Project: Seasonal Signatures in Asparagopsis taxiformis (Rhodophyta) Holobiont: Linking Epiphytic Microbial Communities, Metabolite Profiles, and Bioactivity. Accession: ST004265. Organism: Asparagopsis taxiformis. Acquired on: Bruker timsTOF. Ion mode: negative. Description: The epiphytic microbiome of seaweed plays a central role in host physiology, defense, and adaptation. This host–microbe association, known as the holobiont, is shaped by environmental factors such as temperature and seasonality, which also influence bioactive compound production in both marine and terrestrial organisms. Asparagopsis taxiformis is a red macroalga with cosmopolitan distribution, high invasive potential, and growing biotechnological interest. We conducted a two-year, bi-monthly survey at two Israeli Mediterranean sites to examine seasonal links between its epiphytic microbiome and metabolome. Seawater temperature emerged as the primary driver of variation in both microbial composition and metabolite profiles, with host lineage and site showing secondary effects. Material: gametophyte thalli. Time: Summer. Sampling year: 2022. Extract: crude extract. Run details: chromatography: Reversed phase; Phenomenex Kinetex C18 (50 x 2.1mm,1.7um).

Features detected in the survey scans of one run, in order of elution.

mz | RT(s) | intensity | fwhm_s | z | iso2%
626.963 | 513 | 2.0e3 | 7 | - | -
754.909 | 513 | 1.6e3 | 22 | - | -
136.878 | 513 | 1.1e3 | 13 | - | -
134.973 | 515 | 1.5e3 | 33 | - | -
433.333 | 517 | 2.5e3 | 5 | - | -
585.862 | 518 | 2.7e3 | 11 | - | -
892.832 | 520 | 1.7e3 | 19 | - | -
786.838 | 521 | 3.7e3 | 6 | - | -
788.836 | 521 | 3.4e3 | 7 | - | -
764.922 | 521 | 3.3e3 | 19 | - | -
800.898 | 522 | 3.6e3 | 19 | - | -
802.896 | 522 | 2.2e3 | 23 | - | -
734.910 | 523 | 1.7e3 | 8 | - | -
469.238 | 523 | 1.6e3 | 44 | - | -
513.804 | 525 | 3.0e3 | 18 | - | -
351.203 | 525 | 2.2e3 | 22 | - | -
489.268 | 525 | 1.7e3 | 54 | - | -
429.248 | 526 | 3.4e3 | 68 | - | -
334.312 | 527 | 3.7e3 | 6 | - | -
368.318 | 530 | 1.4e3 | 7 | - | -
428.338 | 531 | 3.5e3 | 9 | - | -
172.958 | 531 | 1.6e3 | 74 | - | -
305.248 | 533 | 1.9e3 | 11 | - | -
489.190 | 533 | 1.5e3 | 53 | - | -
367.162 | 533 | 1.2e3 | 18 | - | -
138.875 | 534 | 1.5e3 | 20 | - | -
756.924 | 534 | 1.4e3 | 9 | - | -
214.835 | 534 | 1.2e3 | 15 | - | -
391.144 | 536 | 3.5e3 | 6 | - | -
599.876 | 536 | 2.4e3 | 11 | - | -
728.945 | 536 | 2.0e3 | 9 | - | -
393.142 | 536 | 1.9e3 | 5 | - | -
718.942 | 536 | 1.3e3 | 13 | - | -
242.176 | 538 | 3.4e3 | 9 | - | -
767.228 | 538 | 2.8e3 | 5 | - | -
461.153 | 538 | 2.6e3 | 6 | - | -
337.236 | 539 | 3.6e3 | 6 | - | -
549.382 | 539 | 3.4e3 | 5 | - | -
663.504 | 539 | 2.5e3 | 5 | - | -
345.072 | 539 | 2.4e3 | 6 | - | -
626.981 | 539 | 2.1e3 | 11 | - | -
876.855 | 539 | 1.3e3 | 6 | - | -
729.625 | 540 | 3.3e3 | 6 | 1 | -
561.438 | 540 | 2.6e3 | 6 | - | -
313.192 | 540 | 2.3e3 | 5 | - | -
733.042 | 540 | 1.9e3 | 9 | - | -
774.987 | 540 | 1.4e3 | 12 | - | -
356.060 | 540 | 1.4e3 | 9 | - | -
527.819 | 542 | 3.7e3 | 13 | - | -
411.169 | 542 | 1.7e3 | 19 | - | -
800.887 | 542 | 1.1e3 | 15 | - | -
768.925 | 543 | 3.1e3 | 17 | - | -
425.185 | 543 | 1.6e3 | 6 | - | -
465.224 | 543 | 1.6e3 | 48 | - | -
667.410 | 543 | 1.4e3 | 5 | - | -
766.929 | 544 | 2.8e3 | 22 | - | -
479.328 | 544 | 2.4e3 | 8 | - | -
776.957 | 544 | 1.2e3 | 13 | - | -
810.963 | 546 | 1.6e3 | 12 | - | -
770.923 | 546 | 1.5e3 | 11 | - | -
264.161 | 547 | 2.9e3 | 6 | - | -
732.949 | 547 | 2.5e3 | 19 | - | -
798.883 | 547 | 1.5e3 | 8 | - | -
658.989 | 548 | 2.7e3 | 22 | - | -
621.014 | 548 | 2.1e3 | 8 | - | -
860.862 | 548 | 2.0e3 | 15 | - | -
157.124 | 548 | 2.0e3 | 6 | - | -
487.193 | 548 | 1.5e3 | 32 | - | -
720.949 | 548 | 1.2e3 | 6 | - | -
656.990 | 550 | 3.2e3 | 28 | - | -
906.849 | 550 | 2.8e3 | 18 | - | -
858.864 | 550 | 2.4e3 | 20 | - | -
841.932 | 550 | 1.8e3 | 11 | - | -
475.253 | 550 | 1.2e3 | 13 | - | -
772.874 | 551 | 2.8e3 | 18 | - | -
611.544 | 551 | 2.8e3 | 7 | - | -
730.952 | 551 | 2.0e3 | 22 | - | -
844.831 | 551 | 1.9e3 | 10 | - | -
824.943 | 553 | 2.2e3 | 20 | - | -
736.993 | 553 | 2.0e3 | 7 | - | -
701.016 | 553 | 1.5e3 | 9 | - | -
736.898 | 555 | 3.2e3 | 20 | - | -
774.872 | 555 | 2.3e3 | 16 | - | -
770.878 | 555 | 1.6e3 | 14 | - | -
282.208 | 555 | 1.6e3 | 7 | - | -
488.257 | 557 | 3.1e3 | 18 | - | -
890.819 | 557 | 2.9e3 | 9 | - | -
284.260 | 557 | 2.7e3 | 19 | - | -
612.271 | 557 | 2.5e3 | 16 | - | -
734.901 | 557 | 2.2e3 | 15 | - | -
912.796 | 559 | 3.4e3 | 14 | - | -
864.811 | 559 | 2.9e3 | 18 | - | -
410.266 | 559 | 2.5e3 | 59 | - | -
845.883 | 559 | 2.4e3 | 9 | - | -
862.812 | 559 | 2.1e3 | 15 | - | -
738.895 | 559 | 1.7e3 | 9 | - | -
118.927 | 559 | 1.7e3 | 80 | - | -
828.891 | 561 | 3.3e3 | 18 | - | -
529.078 | 561 | 3.1e3 | 13 | - | -
786.881 | 561 | 2.3e3 | 13 | - | -
214.835 | 561 | 1.7e3 | 20 | - | -
469.287 | 563 | 2.8e3 | 57 | - | -
448.244 | 563 | 1.9e3 | 13 | - | -
613.016 | 563 | 1.4e3 | 11 | - | -
307.264 | 564 | 3.6e3 | 12 | - | -
496.282 | 564 | 2.9e3 | 24 | - | -
405.037 | 564 | 2.0e3 | 33 | - | -
244.788 | 564 | 1.7e3 | 46 | - | -
332.296 | 566 | 2.3e3 | 25 | - | -
556.301 | 566 | 2.3e3 | 23 | - | -
391.021 | 566 | 2.1e3 | 38 | - | -
680.318 | 566 | 1.7e3 | 24 | - | -
666.302 | 566 | 1.3e3 | 12 | - | -
555.133 | 568 | 3.2e3 | 7 | - | -
476.276 | 568 | 3.0e3 | 25 | - | -
367.358 | 568 | 1.5e3 | 23 | - | -
659.005 | 569 | 3.3e3 | 9 | - | -
577.179 | 569 | 2.8e3 | 7 | - | -
563.164 | 569 | 2.7e3 | 7 | - | -
661.003 | 569 | 2.6e3 | 7 | - | -
604.462 | 569 | 2.4e3 | 7 | - | -
623.030 | 569 | 2.2e3 | 9 | - | -
734.964 | 569 | 2.0e3 | 12 | - | -
732.965 | 569 | 2.0e3 | 7 | - | -
154.947 | 569 | 1.8e3 | 59 | - | -
770.939 | 569 | 1.7e3 | 10 | - | -
562.418 | 571 | 2.3e3 | 12 | - | -
313.079 | 571 | 2.1e3 | 14 | - | -
736.912 | 575 | 1.3e3 | 9 | - | -
470.969 | 577 | 3.0e3 | 11 | - | -
588.467 | 577 | 2.8e3 | 7 | - | -
297.280 | 577 | 1.8e3 | 9 | - | -
387.097 | 577 | 1.2e3 | 7 | - | -
165.041 | 579 | 3.4e3 | 15 | - | -
818.925 | 579 | 2.7e3 | 9 | - | -
221.155 | 579 | 2.3e3 | 137 | - | -
782.948 | 579 | 2.2e3 | 7 | - | -
223.028 | 579 | 1.8e3 | 13 | - | -
774.891 | 579 | 1.1e3 | 7 | - | -
738.913 | 580 | 2.3e3 | 11 | - | -
411.291 | 580 | 2.2e3 | 9 | - | -
828.927 | 586 | 3.1e3 | 9 | - | -
652.286 | 586 | 2.8e3 | 9 | - | -
285.126 | 586 | 2.8e3 | 44 | - | -
488.257 | 586 | 2.5e3 | 9 | - | -
734.308 | 588 | 3.0e3 | 9 | - | -
822.875 | 588 | 2.8e3 | 9 | - | -
820.876 | 588 | 2.5e3 | 13 | - | -
874.821 | 588 | 2.5e3 | 7 | - | -
369.300 | 588 | 1.9e3 | 9 | - | -
661.439 | 588 | 1.3e3 | 24 | - | -
421.281 | 590 | 1.3e3 | 19 | - | -
671.005 | 593 | 2.0e3 | 13 | - | -
673.003 | 593 | 1.5e3 | 9 | - | -
924.814 | 595 | 3.5e3 | 7 | - | -
859.898 | 595 | 3.0e3 | 9 | - | -
839.589 | 595 | 2.6e3 | 26 | 1 | -
435.297 | 595 | 1.8e3 | 67 | - | -
825.572 | 597 | 2.2e3 | 22 | 1 | -
297.280 | 597 | 1.8e3 | 11 | - | -
726.617 | 597 | 1.4e3 | 28 | - | -
485.458 | 601 | 2.8e3 | 32 | - | -
343.267 | 601 | 1.2e3 | 18 | - | -
725.613 | 602 | 3.7e3 | 46 | - | -
200.837 | 602 | 1.8e3 | 24 | - | -
678.950 | 602 | 1.6e3 | 9 | - | -
244.788 | 602 | 1.6e3 | 21 | - | -
339.328 | 602 | 1.4e3 | 7 | - | -
930.763 | 604 | 3.5e3 | 7 | - | -
908.784 | 604 | 3.4e3 | 9 | - | -
391.022 | 604 | 2.8e3 | 19 | - | -
910.782 | 604 | 2.4e3 | 8 | - | -
471.442 | 604 | 1.4e3 | 22 | - | -
656.555 | 604 | 1.4e3 | 35 | - | -
680.318 | 604 | 9.9e2 | 11 | - | -
332.296 | 606 | 3.5e3 | 17 | - | -
702.304 | 606 | 2.2e3 | 45 | - | -
405.037 | 606 | 2.1e3 | 17 | - | -
556.304 | 606 | 1.4e3 | 11 | - | -
196.910 | 606 | 1.1e3 | 15 | - | -
640.303 | 608 | 2.5e3 | 26 | - | -
476.276 | 608 | 1.8e3 | 13 | - | -
442.265 | 608 | 1.5e3 | 37 | - | -
395.389 | 610 | 2.7e3 | 52 | - | -
165.041 | 610 | 1.8e3 | 8 | - | -
496.282 | 610 | 1.7e3 | 9 | - | -
239.060 | 612 | 2.2e3 | 35 | - | -
687.521 | 612 | 2.1e3 | 15 | - | -
359.015 | 614 | 2.2e3 | 13 | - | -
707.487 | 616 | 2.0e3 | 9 | - | -
406.289 | 617 | 1.9e3 | 50 | - | -
236.106 | 617 | 1.5e3 | 35 | - | -
297.280 | 619 | 3.2e3 | 24 | - | -
830.944 | 619 | 1.3e3 | 7 | - | -
676.971 | 621 | 3.5e3 | 11 | - | -
678.969 | 621 | 3.4e3 | 11 | - | -
561.448 | 623 | 2.7e3 | 22 | - | -
734.308 | 623 | 2.4e3 | 8 | - | -
392.312 | 623 | 2.2e3 | 69 | - | -
214.835 | 623 | 1.5e3 | 43 | - | -
